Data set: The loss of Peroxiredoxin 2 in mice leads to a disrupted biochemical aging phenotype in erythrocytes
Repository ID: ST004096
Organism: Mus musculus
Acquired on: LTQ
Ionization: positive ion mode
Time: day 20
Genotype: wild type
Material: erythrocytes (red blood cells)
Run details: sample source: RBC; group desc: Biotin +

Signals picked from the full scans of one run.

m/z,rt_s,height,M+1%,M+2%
231.1,198,1.4e4,-,-
167.0,198,4.4e4,-,-
485.1,198,7.4e3,50,-
305.1,198,6.4e3,-,-
564.3,200,4.2e4,32,8
406.9,200,6.7e3,-,-
607.9,200,6.4e3,-,-
409.0,200,1.1e4,-,-
578.3,201,2.2e4,37,-
125.2,201,9.6e3,-,-
583.5,201,7.2e3,-,-
504.3,201,6.2e3,-,-
207.0,201,1.9e4,-,-
426.0,201,1.0e4,-,-
444.2,201,6.8e3,-,-
303.1,201,6.2e3,-,-
163.1,201,2.6e4,-,-
805.4,201,9.8e3,-,-
494.0,201,8.2e3,30,-
233.3,202,2.3e4,-,-
346.2,202,6.1e3,-,-
208.1,202,2.3e4,-,-
101.2,202,9.9e3,-,-
426.2,203,8.3e3,-,-
393.2,203,6.6e3,-,-
174.1,203,3.6e4,-,-
278.2,203,1.9e4,-,-
216.3,204,2.7e4,-,-
175.0,205,3.2e4,-,-
284.1,205,1.2e4,-,-
341.2,205,9.3e3,-,-
427.2,205,6.6e3,-,-
608.3,205,4.0e4,28,16
192.1,205,3.2e4,-,-
422.3,205,7.3e3,-,-
312.3,205,7.0e3,-,-
146.1,206,3.0e4,-,-
238.1,206,8.9e3,-,-
411.4,206,4.8e4,30,-
378.2,206,1.1e4,39,-
260.0,207,9.7e3,-,-
250.1,207,8.4e3,-,-
622.4,207,7.4e3,46,-
384.3,207,7.2e3,-,-
408.3,207,8.5e3,-,-
256.2,208,2.1e4,-,-
190.1,208,1.8e4,-,-
306.1,208,7.7e3,-,-
176.1,208,2.9e4,-,-
209.0,208,2.3e4,-,-
329.1,208,1.5e4,-,-
261.1,208,7.4e3,-,-
159.1,208,2.1e4,-,-
128.2,208,1.7e4,-,-
410.3,209,1.9e4,-,-
160.2,209,1.5e4,-,-
464.1,210,3.3e4,29,-
141.2,210,1.6e4,-,-
453.3,210,9.2e3,-,-
652.3,210,2.6e4,32,-
811.0,210,1.2e4,-,-
545.3,210,9.9e3,36,-
470.2,210,6.4e3,-,-
409.2,211,1.2e4,-,-
370.2,211,9.9e3,-,-
441.2,211,8.5e3,-,-
371.2,211,6.6e3,-,-
129.1,211,3.7e4,-,-
177.0,211,2.6e4,-,-
666.3,211,1.1e4,-,-
412.7,211,8.6e3,-,-
389.3,212,1.3e4,-,-
291.1,212,1.2e4,-,-
388.1,212,8.1e3,-,-
404.8,212,7.3e3,-,-
426.2,212,3.7e4,-,-
598.9,212,1.5e4,-,-
457.5,212,1.4e4,36,-
320.4,212,1.1e4,-,-
290.0,212,1.1e4,-,-
439.3,212,1.0e4,-,-
328.2,212,9.1e3,-,-
620.2,212,7.3e3,-,-
424.2,213,6.0e4,-,-
447.9,213,5.3e4,-,-
580.0,213,5.2e4,-,-
448.8,213,4.2e4,-,-
416.1,213,4.1e4,-,-
241.0,213,3.1e4,-,-
314.1,213,2.4e4,-,-
283.2,213,2.0e4,-,-
267.2,213,1.7e4,-,-
429.2,213,1.7e4,-,-
450.8,213,1.7e4,34,-
563.1,213,1.4e4,-,-
474.0,213,1.3e4,-,-
461.9,213,1.1e4,-,-
266.2,213,1.0e4,-,-
599.9,213,1.0e4,-,-
466.1,213,8.9e3,-,-
